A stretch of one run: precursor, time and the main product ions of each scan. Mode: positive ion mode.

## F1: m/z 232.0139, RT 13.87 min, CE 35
# peak_mz, rel. int. [%]
190.9379, 100

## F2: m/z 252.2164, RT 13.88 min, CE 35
# peak_mz, rel. int. [%]
136.0404, 4
150.9609, 5
207.0051, 100
210.9390, 4
233.9529, 16

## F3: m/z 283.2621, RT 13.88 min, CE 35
# peak_mz, rel. int. [%]
94.9719, 15
97.0220, 5
107.1458, 5
109.0178, 11
123.1013, 6
134.9599, 21
137.0368, 6
149.1797, 11
151.1511, 4
163.1711, 6
191.1927, 5
227.1481, 5
241.2097, 4
247.2833, 45
251.2225, 6
265.2239, 100
267.1667, 5

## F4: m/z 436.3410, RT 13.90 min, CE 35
# peak_mz, rel. int. [%]
390.9605, 100

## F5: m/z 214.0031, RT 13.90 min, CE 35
# peak_mz, rel. int. [%]
157.8820, 7
167.9864, 7
172.9216, 100

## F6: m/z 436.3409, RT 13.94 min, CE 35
# peak_mz, rel. int. [%]
278.9249, 4
390.3823, 20
391.1017, 100

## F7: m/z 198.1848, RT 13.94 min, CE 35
# peak_mz, rel. int. [%]
66.9810, 14
68.8990, 55
70.9750, 15
72.0435, 27
78.9454, 26
81.0291, 48
82.9274, 100
84.9765, 11
85.9527, 21
93.0220, 40
95.0087, 64
97.0284, 94
100.0178, 33
106.9512, 58
108.9261, 10
110.0160, 8
111.0162, 41
113.9404, 30
121.0382, 47
125.0277, 31
128.0973, 33
135.1152, 11
139.0244, 8
156.1169, 14
157.0255, 12
163.1529, 23
180.0866, 38
181.1687, 10

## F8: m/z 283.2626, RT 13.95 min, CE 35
# peak_mz, rel. int. [%]
84.9360, 4
95.0097, 20
96.9787, 5
109.0316, 10
111.0104, 4
121.0504, 5
123.0253, 9
135.0131, 17
137.0753, 5
149.0724, 15
151.0934, 6
153.0417, 4
163.0040, 7
177.2102, 8
183.1614, 5
199.1461, 4
213.0642, 5
237.1263, 5
241.1053, 8
247.2234, 49
265.2251, 100
267.1528, 6

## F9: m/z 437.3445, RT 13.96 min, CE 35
# peak_mz, rel. int. [%]
149.0633, 7
391.4241, 33
392.1624, 100
418.9131, 6

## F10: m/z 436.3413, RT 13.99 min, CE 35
# peak_mz, rel. int. [%]
391.8899, 100
395.9276, 6

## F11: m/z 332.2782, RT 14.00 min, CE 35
# peak_mz, rel. int. [%]
99.0596, 5
170.9706, 10
185.2173, 11
203.1408, 6
269.1804, 28
271.9077, 33
285.9737, 23
286.9637, 15
289.8536, 8
291.3005, 10
299.8836, 13
305.0007, 7
314.0231, 100
315.1680, 12
318.0360, 4

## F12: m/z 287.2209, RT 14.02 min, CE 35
# peak_mz, rel. int. [%]
107.1123, 10
110.8586, 9
123.0213, 11
125.0305, 31
145.1417, 7
147.1551, 13
163.1736, 18
165.1198, 7
173.2037, 8
175.0018, 60
176.9979, 23
183.0350, 21
187.0207, 51
199.1590, 64
201.2389, 28
214.9596, 7
223.0521, 26
224.9813, 100
230.0096, 19
241.0126, 70
242.1029, 7
246.0023, 72
252.1143, 22
255.1572, 13
259.0765, 26
260.1434, 16
269.1633, 70
270.1306, 49

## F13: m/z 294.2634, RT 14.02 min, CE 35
# peak_mz, rel. int. [%]
248.9635, 100

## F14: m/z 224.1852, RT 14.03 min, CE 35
# peak_mz, rel. int. [%]
177.9931, 8
182.9552, 100
200.7726, 8
205.9117, 18
207.0922, 98
208.0979, 11

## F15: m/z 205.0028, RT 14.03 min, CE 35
# peak_mz, rel. int. [%]
87.0293, 32
95.0663, 7
114.9148, 10
120.9863, 8
132.9350, 12
135.1047, 14
149.1566, 33
158.9753, 95
160.8924, 24
162.1149, 8
162.9612, 10
164.0465, 10
173.0303, 100
177.1008, 17
186.1591, 5
187.1121, 76
188.1620, 6

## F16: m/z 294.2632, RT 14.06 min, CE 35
# peak_mz, rel. int. [%]
248.9996, 100

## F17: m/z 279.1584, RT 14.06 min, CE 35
# peak_mz, rel. int. [%]
149.0005, 23
166.9649, 8
204.8894, 100
237.8141, 5
261.1140, 12

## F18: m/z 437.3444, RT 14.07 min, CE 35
# peak_mz, rel. int. [%]
148.9149, 4
391.4188, 28
392.0952, 100
395.4429, 5

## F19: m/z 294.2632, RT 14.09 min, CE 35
# peak_mz, rel. int. [%]
249.0632, 100

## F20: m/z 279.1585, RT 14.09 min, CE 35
# peak_mz, rel. int. [%]
149.0037, 31
166.9062, 5
204.7642, 100
261.1525, 12

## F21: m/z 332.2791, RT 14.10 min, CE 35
# peak_mz, rel. int. [%]
171.8288, 5
226.8765, 4
228.9581, 5
256.1567, 10
269.1198, 14
285.9152, 9
292.0281, 14
296.0260, 8
299.9468, 24
313.8643, 100
317.7872, 6

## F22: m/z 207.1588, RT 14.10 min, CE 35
# peak_mz, rel. int. [%]
88.8771, 17
132.9733, 58
145.0700, 31
151.0666, 100
189.1249, 13

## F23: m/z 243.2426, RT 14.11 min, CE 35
# peak_mz, rel. int. [%]
171.2207, 6
173.0535, 6
198.0863, 100
211.1053, 4
215.0350, 6
225.0848, 59
226.0682, 7

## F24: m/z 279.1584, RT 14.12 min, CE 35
# peak_mz, rel. int. [%]
148.9576, 28
166.9443, 11
204.8496, 100
261.2338, 11

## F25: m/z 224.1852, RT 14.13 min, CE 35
# peak_mz, rel. int. [%]
177.8545, 5
182.9536, 94
200.8490, 6
205.8359, 12
207.0432, 100
208.0564, 15

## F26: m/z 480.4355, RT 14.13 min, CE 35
# peak_mz, rel. int. [%]
363.9886, 37
378.3233, 91
399.0036, 58
405.1711, 70
438.9560, 100
443.9727, 39
448.3887, 58
461.6765, 72

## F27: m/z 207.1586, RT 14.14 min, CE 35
# peak_mz, rel. int. [%]
88.9291, 18
133.0453, 57
145.0265, 33
150.9672, 100
189.0108, 12

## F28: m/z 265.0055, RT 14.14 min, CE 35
# peak_mz, rel. int. [%]
95.1162, 9
96.9566, 13
99.9946, 23
107.0527, 13
109.1459, 11
135.0337, 15
149.0690, 10
163.2027, 15
173.0490, 5
180.0206, 4
187.0579, 5
191.0439, 93
193.0754, 14
209.1079, 17
219.1632, 8
221.0288, 26
223.9020, 12
227.2770, 6
233.1337, 19
237.0489, 8
239.0804, 5
247.1692, 100
248.0508, 11

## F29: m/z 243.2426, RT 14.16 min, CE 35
# peak_mz, rel. int. [%]
153.0463, 9
169.1490, 6
169.9834, 6
171.1554, 14
182.8641, 8
197.0445, 11
201.1371, 5
202.0864, 30
211.0087, 17
225.1636, 100
226.1763, 4
227.0021, 14

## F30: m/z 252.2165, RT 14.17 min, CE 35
# peak_mz, rel. int. [%]
151.0251, 8
207.1134, 100
207.9788, 4
211.0146, 12
233.9493, 12
235.1199, 5

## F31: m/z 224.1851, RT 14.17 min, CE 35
# peak_mz, rel. int. [%]
178.0627, 8
182.8340, 100
191.9305, 5
205.9225, 14
207.0431, 97
208.0460, 12

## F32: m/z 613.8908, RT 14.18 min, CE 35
# peak_mz, rel. int. [%]
297.7468, 95
355.1585, 86
358.9915, 24
514.0870, 24
526.6664, 40
567.9437, 100
591.1016, 22
595.3345, 35
595.9551, 51
597.2164, 29

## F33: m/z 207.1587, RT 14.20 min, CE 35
# peak_mz, rel. int. [%]
88.9781, 19
132.9611, 48
145.0743, 35
151.0466, 100
189.0026, 8

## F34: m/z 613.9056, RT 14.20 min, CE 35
# peak_mz, rel. int. [%]
269.2026, 29
282.1251, 22
343.1891, 26
356.3656, 33
373.0106, 100
570.5285, 29
573.0833, 29
578.6466, 29
593.6094, 49
596.8635, 33

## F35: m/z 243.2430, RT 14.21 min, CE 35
# peak_mz, rel. int. [%]
135.0766, 4
155.0452, 7
168.9270, 10
171.0182, 9
197.1761, 6
201.1568, 5
202.0319, 12
211.0317, 10
213.0554, 6
215.1803, 7
225.1064, 100
227.0043, 11

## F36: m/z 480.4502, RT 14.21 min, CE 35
# peak_mz, rel. int. [%]
334.2294, 9
394.3072, 9
397.1750, 13
415.9307, 14
417.4592, 28
433.9076, 100
439.8112, 11
443.8669, 10
462.9391, 16
466.0023, 13

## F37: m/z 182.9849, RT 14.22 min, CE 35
# peak_mz, rel. int. [%]
141.8542, 100
165.0296, 4

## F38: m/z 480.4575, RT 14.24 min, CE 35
# peak_mz, rel. int. [%]
356.1028, 43
361.8529, 90
417.9193, 96
428.2353, 86
432.7010, 100
439.0536, 89
466.3108, 53

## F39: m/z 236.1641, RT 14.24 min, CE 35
# peak_mz, rel. int. [%]
151.0924, 9
165.9725, 100

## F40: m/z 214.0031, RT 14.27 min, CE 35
# peak_mz, rel. int. [%]
158.0742, 10
172.9494, 100
195.2185, 7

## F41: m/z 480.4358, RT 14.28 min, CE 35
# peak_mz, rel. int. [%]
301.8758, 28
403.8367, 55
408.7913, 16
435.0240, 25
439.0240, 100
440.0277, 41
462.6605, 21

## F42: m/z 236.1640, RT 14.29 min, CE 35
# peak_mz, rel. int. [%]
151.0892, 8
165.9778, 100

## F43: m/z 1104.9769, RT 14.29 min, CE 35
# peak_mz, rel. int. [%]
1086.7527, 100

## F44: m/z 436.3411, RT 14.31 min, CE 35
# peak_mz, rel. int. [%]
390.9185, 100

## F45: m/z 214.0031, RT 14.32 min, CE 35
# peak_mz, rel. int. [%]
157.9327, 9
172.8100, 100
195.1744, 4
196.1197, 6

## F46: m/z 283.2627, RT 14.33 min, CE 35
# peak_mz, rel. int. [%]
95.0040, 16
96.9441, 7
107.0158, 4
109.0561, 15
120.9705, 8
123.0321, 5
135.0614, 15
149.1201, 13
151.0086, 7
163.1527, 5
165.0669, 7
169.0939, 4
177.1062, 6
191.1322, 7
213.0053, 8
240.9560, 6
241.9622, 4
247.2646, 42
265.1891, 100
266.9737, 8

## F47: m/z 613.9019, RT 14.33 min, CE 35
# peak_mz, rel. int. [%]
268.8890, 100
347.2186, 50
357.1928, 43
358.3104, 43
393.1812, 46
508.9052, 46
533.4157, 83
572.4771, 64
574.1799, 54
596.7692, 68

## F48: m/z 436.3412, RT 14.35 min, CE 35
# peak_mz, rel. int. [%]
391.1868, 100

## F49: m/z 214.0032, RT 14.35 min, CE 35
# peak_mz, rel. int. [%]
157.9833, 6
172.8584, 100
195.0370, 5
196.0896, 5

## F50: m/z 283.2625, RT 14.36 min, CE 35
# peak_mz, rel. int. [%]
93.0347, 4
94.9982, 15
97.0521, 5
109.0629, 11
121.0582, 6
122.9467, 7
135.0291, 21
137.0050, 8
149.0699, 10
151.1325, 4
163.0930, 8
165.1856, 5
176.9874, 6
227.0820, 4
247.2458, 48
265.2311, 100
267.0603, 8

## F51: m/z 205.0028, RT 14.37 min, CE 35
# peak_mz, rel. int. [%]
87.0464, 19
109.0085, 6
135.0790, 16
144.1421, 9
146.9097, 6
149.0717, 50
158.9383, 41
160.9198, 7
163.8939, 25
170.0040, 8
172.9212, 100
174.9120, 6
176.9832, 13
179.2301, 5
182.1303, 4
186.9972, 48
187.9231, 16
189.0480, 5

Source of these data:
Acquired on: LTQ-FT (Thermo Fisher Scientific)
Run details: blank injection
Study: LC-MS analysis of parsley
Accession: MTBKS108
